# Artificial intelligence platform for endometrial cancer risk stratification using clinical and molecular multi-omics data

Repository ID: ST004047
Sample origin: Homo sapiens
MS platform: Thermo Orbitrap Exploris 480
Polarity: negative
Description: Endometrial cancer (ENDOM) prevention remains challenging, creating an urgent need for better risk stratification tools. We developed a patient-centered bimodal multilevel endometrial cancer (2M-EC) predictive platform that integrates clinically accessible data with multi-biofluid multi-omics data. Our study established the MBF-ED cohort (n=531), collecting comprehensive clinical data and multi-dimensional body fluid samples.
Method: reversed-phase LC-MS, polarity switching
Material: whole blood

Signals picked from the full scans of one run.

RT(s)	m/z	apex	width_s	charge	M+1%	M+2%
35	187.010	1.7e6	5	1	13	14
35	418.997	1.5e6	3	-	-	-
35	347.032	1.2e6	3	-	-	-
35	665.031	9.0e5	3	1	48	-
35	483.990	6.2e5	2	-	-	-
36	383.030	6.0e6	3	1	33	32
36	425.040	6.0e6	4	1	38	33
36	607.044	2.3e6	3	-	-	-
36	400.999	1.9e6	3	1	28	-
36	813.062	9.2e5	3	-	-	-
36	422.991	7.2e5	3	-	-	-
36	269.013	6.7e5	3	-	-	-
36	671.049	6.4e6	3	1	47	40
36	465.034	6.2e6	3	1	35	41
36	753.052	4.8e6	3	1	54	-
36	523.018	3.2e6	3	1	39	30
36	687.023	2.9e6	3	1	46	-
36	605.021	2.7e6	3	1	37	-
36	769.027	2.5e6	4	-	-	-
36	547.036	2.4e6	5	1	43	48
36	159.015	1.7e6	4	-	-	-
36	483.003	1.2e6	3	-	-	-
36	478.984	1.2e6	3	-	-	-
36	407.020	9.5e5	2	-	-	-
36	325.017	6.6e5	3	-	-	-
36	351.016	6.2e5	2	-	-	-
37	403.000	5.3e6	2	-	-	-
37	545.012	5.0e6	2	-	-	-
37	157.036	1.5e6	4	-	-	-
37	156.991	1.5e6	3	-	-	-
37	471.033	6.4e5	2	-	-	-
38	315.041	6.2e6	4	-	-	-
38	716.061	2.8e6	3	-	-	-
38	727.024	1.2e6	4	-	-	-
39	75.009	4.8e6	3	-	-	-
39	241.059	4.7e6	3	-	-	-
39	712.058	4.5e6	3	-	-	-
39	209.055	3.4e6	3	-	-	-
39	300.005	2.7e6	4	-	-	-
40	132.030	6.9e6	3	-	-	-
40	135.030	4.7e6	3	-	-	-
40	733.032	3.1e6	3	-	-	-
40	105.019	2.9e6	2	-	-	-
40	388.977	3.9e6	4	-	-	-
40	768.994	3.3e6	3	-	-	-
41	152.884	6.9e6	3	-	-	-
41	272.795	6.6e6	3	-	-	-
41	288.769	3.7e6	3	-	-	-
41	302.746	3.0e6	3	-	-	-
41	234.869	2.7e6	3	-	-	-
41	326.760	2.4e6	3	-	-	-
41	154.881	2.4e6	3	-	-	-
41	181.966	2.2e6	5	-	-	-
41	542.859	2.0e6	2	-	-	-
41	161.994	1.7e6	3	-	-	-
41	564.907	1.5e6	3	-	-	-
41	112.896	1.5e6	4	-	-	-
41	250.843	1.0e6	4	-	-	-
41	622.864	1.0e6	3	-	-	-
41	368.758	9.9e5	4	-	-	-
41	624.861	9.9e5	3	-	-	-
41	508.945	8.4e5	3	-	-	-
41	183.963	7.7e5	3	-	-	-
42	294.842	6.4e6	3	-	-	-
42	150.887	6.4e6	3	-	-	-
42	212.839	5.9e6	3	-	-	-
42	306.822	5.7e6	3	-	-	-
42	310.817	4.2e6	3	-	-	-
42	203.020	3.8e6	6	-	-	-
42	300.749	3.5e6	3	-	-	-
42	226.816	3.4e6	3	-	-	-
42	374.848	3.1e6	3	-	-	-
42	224.819	2.7e6	3	-	-	-
42	350.804	2.3e6	3	-	-	-
42	484.693	2.3e6	2	-	-	-
42	506.740	2.1e6	3	-	-	-
42	324.793	2.1e6	2	-	-	-
42	201.026	2.0e6	7	-	-	-
42	236.884	1.9e6	4	-	-	-
42	145.999	1.8e6	3	-	-	-
42	228.813	1.8e6	3	-	-	-
42	640.628	1.8e6	2	-	-	-
42	508.737	1.7e6	3	-	-	-
42	296.839	1.7e6	2	-	-	-
42	624.655	1.7e6	2	-	-	-
42	522.714	1.4e6	3	-	-	-
42	368.775	1.4e6	3	-	-	-
42	227.065	1.4e6	3	-	-	-
42	448.781	1.4e6	3	-	-	-
42	248.864	1.4e6	3	-	-	-
42	348.807	1.3e6	3	-	-	-
42	566.696	1.3e6	3	-	-	-
42	352.801	1.3e6	4	-	-	-
42	205.018	1.2e6	3	-	-	-
42	622.657	1.2e6	2	-	-	-
42	564.698	1.2e6	3	-	-	-
42	312.814	1.0e6	2	-	-	-
42	450.779	1.0e6	3	-	-	-
42	524.711	1.0e6	3	-	-	-
42	626.651	1.0e6	3	-	-	-
42	492.763	9.3e5	3	-	-	-
42	446.784	7.8e5	3	-	-	-
42	432.807	7.4e5	3	-	-	-
42	252.840	7.4e5	4	-	-	-
42	178.007	7.2e5	5	-	-	-
42	186.038	7.0e5	3	-	-	-
42	78.919	6.6e5	9	-	-	-
42	316.890	6.7e6	4	-	-	-
42	234.887	5.7e6	4	-	-	-
42	232.890	5.6e6	3	-	-	-
42	338.937	4.6e6	3	-	-	-
42	256.934	4.1e6	3	-	-	-
42	113.024	3.5e6	3	-	-	-
42	332.864	3.5e6	3	-	-	-
42	258.931	3.1e6	3	-	-	-
42	118.051	3.0e6	4	-	-	-
42	330.867	2.8e6	3	-	-	-
42	280.979	2.7e6	3	-	-	-
42	340.934	2.6e6	3	-	-	-
42	305.023	2.4e6	3	-	-	-
42	515.018	2.3e6	7	-	-	-
42	176.010	2.3e6	3	-	-	-
42	318.887	2.1e6	3	-	-	-
42	398.893	2.0e6	3	-	-	-
42	396.896	1.9e6	3	-	-	-
42	390.822	1.8e6	4	-	-	-
42	530.785	1.7e6	2	-	-	-
42	170.044	1.5e6	3	-	-	-
42	388.826	1.5e6	3	-	-	-
42	412.870	1.5e6	3	-	-	-
42	250.861	1.5e6	3	-	-	-
42	414.867	1.5e6	3	-	-	-
42	258.913	1.4e6	4	-	-	-
42	85.030	1.4e6	3	-	-	-
42	174.931	1.3e6	3	-	-	-
42	572.977	1.3e6	3	-	-	-
42	119.947	1.2e6	3	-	-	-
42	334.861	1.2e6	3	-	-	-
42	376.846	1.2e6	3	-	-	-
42	198.976	1.2e6	3	-	-	-
42	74.025	1.1e6	12	-	-	-
42	420.941	1.1e6	3	-	-	-
42	546.758	1.0e6	2	-	-	-
42	530.992	1.0e6	4	-	-	-
42	664.673	8.5e5	3	-	-	-
42	176.928	8.2e5	3	-	-	-
42	80.917	8.2e5	15	-	-	-
42	646.909	7.9e5	3	-	-	-
42	217.003	7.8e5	3	-	-	-
42	496.991	7.5e5	4	-	-	-
42	143.035	6.9e5	3	-	-	-
42	630.935	6.0e5	3	-	-	-
43	179.056	4.7e6	5	-	-	-
43	417.037	3.7e6	3	-	-	-
43	200.054	3.6e6	4	-	-	-
43	392.992	2.9e6	3	-	-	-
43	230.065	2.9e6	5	-	-	-
43	447.048	2.8e6	3	-	-	-
43	257.076	2.6e6	5	-	-	-
43	362.982	2.4e6	3	-	-	-
43	253.031	2.2e6	3	-	-	-
43	174.002	1.9e6	6	-	-	-
43	354.911	1.4e6	3	-	-	-
43	161.046	1.3e6	3	-	-	-
43	474.996	1.3e6	4	-	-	-
43	152.002	1.3e6	3	-	-	-
43	450.950	1.0e6	3	-	-	-
43	282.976	8.2e5	3	-	-	-
43	178.973	7.4e5	5	-	-	-
43	642.800	6.3e5	5	-	-	-
44	344.903	3.7e6	5	-	-	-
44	368.948	3.1e6	4	-	-	-
44	346.900	3.0e6	5	-	-	-
44	172.015	2.7e6	3	-	-	-
44	286.945	2.7e6	4	-	-	-
44	310.989	2.4e6	3	-	-	-
44	365.044	2.2e6	3	-	-	-
44	370.945	2.0e6	3	-	-	-
44	283.041	1.9e6	3	-	-	-
44	288.942	1.8e6	3	-	-	-
44	362.874	1.7e6	4	-	-	-
44	428.903	1.5e6	3	-	-	-
44	384.922	1.4e6	3	-	-	-
44	426.906	1.3e6	3	-	-	-
44	247.014	1.3e6	3	-	-	-
44	444.878	1.3e6	3	-	-	-
44	348.897	1.3e6	3	-	-	-
44	404.859	1.1e6	4	-	-	-
44	402.862	1.1e6	3	-	-	-
44	236.021	1.0e6	7	-	-	-
44	216.049	9.9e5	6	-	-	-
44	442.880	9.9e5	3	-	-	-
44	560.795	9.0e5	3	-	-	-
44	386.919	7.2e5	3	-	-	-
44	187.001	6.4e5	4	-	-	-
44	302.919	5.9e5	3	-	-	-
44	114.056	4.8e6	3	-	-	-
44	226.070	3.6e6	3	-	-	-
44	144.967	2.4e6	4	-	-	-
44	341.000	2.3e6	3	-	-	-
